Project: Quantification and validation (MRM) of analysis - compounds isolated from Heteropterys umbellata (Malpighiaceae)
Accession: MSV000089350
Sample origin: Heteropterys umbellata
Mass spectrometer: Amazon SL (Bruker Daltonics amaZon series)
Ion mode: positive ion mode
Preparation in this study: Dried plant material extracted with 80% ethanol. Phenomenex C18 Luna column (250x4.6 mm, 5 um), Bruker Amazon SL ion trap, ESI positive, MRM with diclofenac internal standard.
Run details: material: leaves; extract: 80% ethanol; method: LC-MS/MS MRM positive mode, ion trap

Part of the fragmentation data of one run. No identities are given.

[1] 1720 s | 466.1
465.1 / 0.17
466.1 / 1.00

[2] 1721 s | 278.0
276.0 / 0.07
276.4 / 0.01
278.0 / 1.00
278.2 / 0.06

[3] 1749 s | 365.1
363.1 / 1.00
363.3 / 0.13
365.1 / 0.38

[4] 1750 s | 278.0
276.2 / 0.12
277.9 / 1.00
278.3 / 0.11

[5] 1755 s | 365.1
363.2 / 1.00
365.1 / 0.72
365.4 / 0.26

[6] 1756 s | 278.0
276.1 / 0.06
278.0 / 1.00
278.3 / 0.04

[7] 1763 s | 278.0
276.1 / 0.18
278.0 / 1.00
278.3 / 0.10
278.4 / 0.04

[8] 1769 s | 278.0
276.2 / 0.19
276.4 / 0.08
278.0 / 1.00
278.2 / 0.62

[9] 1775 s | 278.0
276.2 / 0.33
276.4 / 0.13
277.9 / 0.63
278.2 / 1.00

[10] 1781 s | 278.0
276.1 / 0.15
278.1 / 1.00
278.3 / 0.23

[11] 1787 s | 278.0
276.1 / 0.09
278.0 / 1.00
278.3 / 0.15

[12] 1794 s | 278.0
276.0 / 0.06
276.2 / 0.27
278.0 / 1.00
278.3 / 0.66

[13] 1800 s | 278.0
276.0 / 0.14
276.2 / 0.50
278.1 / 1.00
278.3 / 0.22

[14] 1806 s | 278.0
276.0 / 0.14
276.2 / 0.82
278.0 / 1.00
278.2 / 0.33

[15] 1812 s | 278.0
276.2 / 0.65
278.0 / 1.00

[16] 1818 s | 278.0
276.2 / 0.73
278.1 / 1.00

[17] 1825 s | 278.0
276.2 / 0.61
278.1 / 1.00

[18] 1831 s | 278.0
276.1 / 0.78
276.3 / 0.32
277.7 / 0.23
278.0 / 1.00
278.2 / 0.82

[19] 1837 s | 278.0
276.3 / 0.61
278.0 / 1.00
278.2 / 0.92

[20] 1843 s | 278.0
276.2 / 0.49
278.1 / 1.00
278.3 / 0.34

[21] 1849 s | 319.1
317.1 / 1.00
317.3 / 0.31
319.1 / 0.82
319.2 / 0.14
319.4 / 0.04

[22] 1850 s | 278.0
276.2 / 0.51
278.1 / 1.00
278.4 / 0.19

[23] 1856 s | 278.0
276.0 / 0.13
278.0 / 1.00
278.4 / 0.09

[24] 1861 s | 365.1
363.1 / 0.06
363.4 / 0.06
365.2 / 1.00
365.4 / 0.05

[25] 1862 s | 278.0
276.1 / 0.16
278.0 / 1.00

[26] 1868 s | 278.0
275.9 / 0.24
276.2 / 0.58
278.2 / 1.00

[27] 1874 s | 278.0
275.9 / 0.22
276.2 / 0.71
278.2 / 1.00

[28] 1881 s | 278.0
276.1 / 0.41
276.4 / 0.06
278.0 / 1.00
278.2 / 0.10

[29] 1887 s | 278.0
276.1 / 0.11
276.4 / 0.08
278.2 / 1.00

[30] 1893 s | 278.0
276.3 / 0.15
278.2 / 1.00

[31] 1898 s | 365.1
363.1 / 0.06
365.1 / 1.00
365.5 / 0.29

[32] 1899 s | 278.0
276.3 / 0.18
278.2 / 1.00

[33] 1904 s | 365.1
363.1 / 0.34
365.1 / 1.00
365.4 / 0.36

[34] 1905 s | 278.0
277.1 / 1.00
277.3 / 0.04
277.9 / 0.05
278.1 / 0.15
278.5 / 0.08

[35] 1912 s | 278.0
277.1 / 1.00
277.5 / 0.04
278.2 / 0.22
278.4 / 0.06

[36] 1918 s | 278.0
276.2 / 0.20
276.4 / 0.19
278.1 / 1.00
278.3 / 0.25

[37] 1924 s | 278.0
276.2 / 0.25
276.4 / 0.23
278.1 / 1.00
278.3 / 0.51

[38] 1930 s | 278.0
276.3 / 0.05
277.9 / 0.67
278.2 / 1.00

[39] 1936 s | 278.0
276.2 / 1.00
277.9 / 0.77
278.2 / 0.75

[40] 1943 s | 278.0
276.1 / 0.52
278.1 / 1.00

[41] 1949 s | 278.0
276.2 / 0.51
278.1 / 1.00

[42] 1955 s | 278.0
276.2 / 1.00
278.1 / 0.81

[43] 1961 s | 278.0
276.2 / 0.26
278.1 / 1.00

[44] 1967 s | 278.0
276.1 / 0.54
276.5 / 0.42
278.2 / 1.00

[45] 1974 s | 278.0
276.1 / 0.58
276.4 / 0.48
278.2 / 1.00

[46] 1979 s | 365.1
363.1 / 0.31
365.2 / 1.00

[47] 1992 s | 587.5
171.1 / 0.44
195.0 / 0.25
243.9 / 0.34
249.1 / 0.32
253.1 / 0.49
255.1 / 0.41
267.1 / 0.67
280.1 / 0.33
283.1 / 0.26
297.2 / 0.27
305.2 / 0.32
311.2 / 0.57
327.1 / 0.30
327.9 / 0.36
329.2 / 0.32
337.1 / 0.46
341.1 / 0.35
367.3 / 0.35
383.2 / 0.40
401.2 / 0.29
413.2 / 0.44
439.3 / 0.44
489.2 / 0.40
497.3 / 0.30
513.3 / 1.00
514.2 / 0.34
569.2 / 0.73
570.4 / 0.30

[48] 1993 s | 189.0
67.8 / 0.06
97.7 / 0.12
99.4 / 0.08
109.4 / 0.06
110.1 / 0.06
112.3 / 0.18
115.1 / 0.06
119.3 / 0.08
123.4 / 0.09
133.3 / 0.34
139.4 / 0.05
143.2 / 0.05
147.1 / 0.24
147.4 / 0.04
161.1 / 0.22
170.0 / 0.37
171.1 / 0.85
171.4 / 0.13
172.1 / 0.12
173.3 / 0.34
189.1 / 1.00

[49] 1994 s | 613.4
209.1 / 0.78
218.8 / 0.45
221.0 / 0.61
251.2 / 0.69
255.0 / 0.59
256.9 / 0.48
258.9 / 0.39
267.3 / 0.72
269.1 / 0.43
283.0 / 0.75
284.1 / 0.42
291.2 / 0.44
293.1 / 0.75
295.1 / 0.61
298.2 / 0.40
317.1 / 0.61
327.1 / 1.00
329.2 / 0.43
341.0 / 0.51
361.9 / 0.52
365.1 / 0.58
397.3 / 0.40
423.2 / 0.80
469.2 / 0.40
493.2 / 0.87
525.2 / 0.40
567.3 / 0.47
595.1 / 0.56

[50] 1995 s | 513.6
365.1 / 0.14
379.2 / 1.00
379.6 / 0.10
423.0 / 0.73
423.4 / 0.08
439.2 / 0.56
439.6 / 0.05
494.4 / 0.89
494.8 / 0.09

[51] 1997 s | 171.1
107.1 / 0.89
107.5 / 0.11
110.4 / 0.94
110.8 / 0.06
111.4 / 0.86
111.7 / 0.09
125.1 / 0.13
125.7 / 0.30
152.2 / 0.48
152.6 / 0.05
153.2 / 1.00
153.4 / 0.31
153.8 / 0.05
